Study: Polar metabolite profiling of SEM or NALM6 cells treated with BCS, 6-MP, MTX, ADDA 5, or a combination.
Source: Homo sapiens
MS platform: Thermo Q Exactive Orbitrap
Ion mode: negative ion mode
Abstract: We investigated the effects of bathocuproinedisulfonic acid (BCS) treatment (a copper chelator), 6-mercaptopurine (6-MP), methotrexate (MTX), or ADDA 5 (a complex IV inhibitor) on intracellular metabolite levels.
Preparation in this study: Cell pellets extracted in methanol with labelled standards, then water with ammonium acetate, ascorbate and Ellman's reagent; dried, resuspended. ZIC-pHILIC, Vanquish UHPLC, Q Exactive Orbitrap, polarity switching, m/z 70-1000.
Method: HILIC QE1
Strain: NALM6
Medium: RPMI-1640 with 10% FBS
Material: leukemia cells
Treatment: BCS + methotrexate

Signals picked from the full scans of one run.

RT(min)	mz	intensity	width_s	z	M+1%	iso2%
11.22	347.967	3.2e5	7	-	-	-
11.25	96.960	1.5e6	10	-	-	-
11.25	186.005	7.4e5	23	-	-	-
11.39	123.009	3.1e6	20	1	6	-
11.39	124.017	1.8e6	16	-	-	-
11.39	335.017	9.3e5	31	-	-	-
11.39	482.962	8.3e5	14	-	-	-
11.39	362.085	7.5e5	15	1	10	4
11.39	442.018	4.2e5	13	1	14	-
11.39	582.981	3.4e5	13	1	28	15
11.41	216.015	3.6e6	18	1	8	-
11.41	125.025	1.6e6	16	1	5	-
11.44	244.047	3.2e5	11	1	17	-
11.49	191.020	5.5e6	16	1	7	2
11.49	290.968	4.8e5	8	-	-	-
11.49	310.989	3.2e5	10	-	-	-
11.52	80.965	8.0e5	21	-	-	-
11.55	207.015	2.8e6	15	1	7	-
11.55	163.025	2.1e6	16	1	5	-
11.55	116.983	1.8e6	15	-	-	-
11.58	270.992	8.7e5	11	-	-	-
11.58	360.972	3.8e5	15	-	-	-
11.60	174.017	4.1e5	15	-	-	-
11.63	155.993	2.7e6	18	-	-	-
11.63	96.970	1.0e6	5	-	-	-
11.63	168.991	5.4e5	10	-	-	-
11.69	226.018	4.1e5	11	-	-	-
11.71	306.986	2.8e6	16	1	13	-
11.71	257.982	1.2e6	19	1	17	-
11.71	396.961	9.9e5	33	1	26	-
11.71	153.990	4.4e5	10	-	-	-
11.71	382.064	4.2e5	8	-	-	-
11.71	359.027	3.4e5	13	-	-	-
11.71	481.978	3.3e5	12	1	4	-
11.74	110.991	2.2e6	11	-	-	-
11.74	197.977	1.1e6	11	-	-	-
11.74	153.990	1.1e6	13	-	-	-
11.74	382.966	4.2e5	8	-	-	-
11.77	136.994	3.2e6	8	1	4	-
11.77	139.994	1.8e6	8	-	-	-
11.77	138.986	1.7e6	11	-	-	-
11.77	135.986	1.5e6	8	1	7	-
11.77	125.007	1.4e6	8	-	-	-
11.77	458.903	1.1e6	12	-	-	-
11.77	151.994	1.1e6	10	-	-	-
11.77	198.986	9.3e5	13	-	-	-
11.77	107.991	6.7e5	11	-	-	-
11.77	219.969	6.0e5	11	-	-	-
11.77	172.025	5.5e5	20	-	-	-
11.77	126.986	4.9e5	8	-	-	-
11.77	154.994	4.9e5	15	-	-	-
11.77	460.901	4.8e5	12	1	22	-
11.77	108.004	4.4e5	10	-	-	-
11.77	124.994	4.4e5	10	-	-	-
11.77	107.996	3.4e5	8	-	-	-
11.77	106.992	3.3e5	7	-	-	-
11.79	145.014	2.2e6	10	-	-	-
11.79	122.991	2.0e6	10	-	-	-
11.79	395.969	1.9e6	33	-	-	-
11.79	152.989	1.8e6	11	-	-	-
11.79	197.979	1.3e6	10	-	-	-
11.79	168.984	1.1e6	13	-	-	-
11.79	154.997	1.0e6	13	-	-	-
11.79	154.004	1.0e6	11	-	-	-
11.79	364.991	6.7e5	14	1	20	-
11.79	319.031	5.5e5	13	1	17	-
11.79	214.985	5.0e5	23	-	-	-
11.79	229.977	5.0e5	10	-	-	-
11.79	337.042	4.8e5	7	-	-	-
11.79	154.006	4.2e5	13	-	-	-
11.82	80.965	1.5e6	20	-	-	-
11.82	89.025	1.3e6	10	-	-	-
11.82	87.009	9.1e5	20	-	-	-
11.82	118.999	3.7e5	20	-	-	-
11.82	304.996	3.2e5	5	-	-	-
11.88	99.009	1.4e6	11	-	-	-
11.88	96.970	1.4e6	20	-	-	-
11.88	161.009	5.7e5	21	-	-	-
11.88	85.004	4.7e5	20	-	-	-
11.88	83.014	4.0e5	20	-	-	-
11.88	157.026	3.2e5	28	-	-	-
11.90	304.079	2.8e6	9	1	11	2
11.90	286.069	8.1e5	7	-	-	-
11.96	105.019	2.4e6	5	-	-	-
11.96	85.030	5.8e5	20	-	-	-
11.96	76.970	4.9e5	20	-	-	-
11.98	153.990	4.5e5	7	-	-	-
12.01	101.025	1.9e6	20	-	-	-
12.01	88.004	1.4e6	21	-	-	-
12.01	89.025	1.1e6	10	-	-	-
12.01	129.031	9.3e5	20	-	-	-
12.01	245.972	6.5e5	3	1	8	-
12.01	95.980	4.2e5	20	-	-	-
12.01	215.978	3.4e5	24	-	-	-
12.04	315.995	7.6e5	4	-	-	-
12.15	105.019	2.4e6	7	-	-	-
12.15	127.004	1.9e6	8	-	-	-
12.15	110.025	1.0e6	112	-	-	-
12.15	315.995	8.0e5	6	1	14	-
12.15	226.018	3.4e5	7	-	-	-
12.18	245.972	3.5e5	4	-	-	-
12.26	315.995	7.2e5	18	-	-	-
12.34	361.042	2.8e6	17	1	12	2
12.34	521.984	1.4e6	16	1	13	-
12.37	105.019	1.9e6	13	-	-	-
12.39	88.004	7.4e5	21	-	-	-
12.39	141.019	4.6e5	25	-	-	-
12.39	73.017	4.0e5	5	-	-	-
12.42	111.009	9.2e5	15	-	-	-
12.42	337.042	5.6e5	17	-	-	-
12.45	219.015	3.2e5	20	-	-	-
12.48	312.037	3.7e5	20	1	19	-
12.59	437.031	4.4e5	13	1	24	-
12.59	229.959	4.3e5	22	1	9	11
12.64	347.026	2.3e6	15	1	13	-
12.67	187.966	1.8e6	16	1	6	4
12.67	143.976	9.7e5	16	1	5	5
12.67	191.020	5.5e5	122	-	-	-
12.67	124.017	3.4e5	56	-	-	-
12.69	73.017	6.9e5	7	-	-	-
12.75	199.008	1.9e6	57	-	-	-
12.75	155.018	5.5e5	59	1	14	-
12.80	94.981	4.6e6	46	-	-	-
12.80	88.988	2.1e6	61	1	3	-
12.80	101.025	9.8e5	23	-	-	-
12.83	147.030	2.6e6	131	-	-	-
12.83	103.004	4.7e5	8	-	-	-
12.83	174.017	3.7e5	8	-	-	-
12.86	127.004	2.6e6	44	-	-	-
12.86	337.042	4.5e5	13	1	12	1
13.00	111.009	6.8e5	7	-	-	-
13.05	105.019	1.8e6	21	-	-	-
13.08	111.009	6.9e5	8	-	-	-
13.21	289.021	3.7e6	15	1	11	2
13.24	320.063	3.2e6	13	1	11	2
13.24	302.052	1.8e6	13	1	11	1
13.24	240.052	4.3e5	12	1	11	-
13.24	216.052	3.2e5	15	1	11	-
13.35	88.988	1.9e6	35	-	-	-
13.35	111.009	7.6e5	13	-	-	-
13.49	106.996	1.1e6	26	-	-	-
13.52	128.036	4.4e6	87	-	-	-
13.52	127.004	1.2e6	94	-	-	-
13.52	174.017	3.6e5	35	-	-	-
13.57	111.009	7.0e5	13	-	-	-
13.57	99.009	6.8e5	35	1	5	-
13.57	80.965	6.2e5	44	-	-	-
13.57	73.017	4.9e5	25	-	-	-
13.65	319.013	7.3e5	28	1	13	4
13.65	347.026	5.6e5	16	1	14	-
13.67	335.008	5.0e5	16	1	12	4
13.82	111.009	7.2e5	20	-	-	-
13.82	99.009	7.1e5	20	-	-	-
13.82	232.925	3.9e5	99	-	-	-
13.84	106.996	1.2e6	16	-	-	-
13.84	131.083	8.0e5	8	-	-	-
13.95	173.105	2.9e6	25	1	7	-
13.95	131.083	7.0e5	7	-	-	-
13.95	136.041	6.0e5	8	-	-	-
13.95	251.016	5.6e5	61	-	-	-
13.95	183.113	5.4e5	23	-	-	-
14.01	73.017	5.1e5	7	-	-	-
14.15	105.019	2.1e6	69	-	-	-
14.15	111.009	7.5e5	30	1	6	-
14.15	99.009	7.0e5	26	1	6	-
14.17	106.996	1.2e6	25	-	-	-
14.17	174.017	4.2e5	84	-	-	-
14.20	185.987	8.0e5	56	-	-	-
14.28	136.041	7.0e5	23	-	-	-
14.47	229.977	1.1e6	46	-	-	-
14.61	111.009	6.6e5	12	-	-	-
14.67	257.982	9.1e5	3	1	13	24
14.67	245.972	5.5e5	3	-	-	-
14.72	105.019	2.1e6	21	-	-	-
14.75	214.000	3.5e6	64	1	8	1
14.75	170.010	1.5e6	54	1	6	-
14.75	116.929	4.1e5	64	-	-	-
14.75	194.906	3.6e5	61	-	-	-
14.78	138.020	1.8e6	140	1	7	-
14.86	94.981	4.6e6	12	-	-	-
14.86	105.019	2.5e6	10	-	-	-
14.86	88.988	1.6e6	69	1	2	-
14.86	106.996	1.2e6	38	-	-	-
14.86	99.009	8.2e5	39	1	4	-
14.86	89.025	7.0e5	90	-	-	-
14.89	390.032	3.5e5	18	1	15	-
14.94	381.971	1.0e6	25	1	11	-
15.02	73.017	1.5e6	7	-	-	-
15.02	76.988	5.9e5	16	-	-	-
15.05	378.989	3.7e6	9	1	16	2
15.05	426.955	1.5e6	10	1	15	9
15.05	335.017	1.4e6	10	1	15	-
15.05	291.009	3.7e5	10	-	-	-
15.05	229.977	3.5e5	9	-	-	-
15.13	128.036	5.1e6	84	-	-	-
15.13	94.981	5.1e6	16	-	-	-
15.13	138.020	1.7e6	18	-	-	-
15.13	88.988	1.6e6	15	-	-	-
15.13	106.996	1.2e6	13	1	8	-
15.13	127.004	1.2e6	61	-	-	-
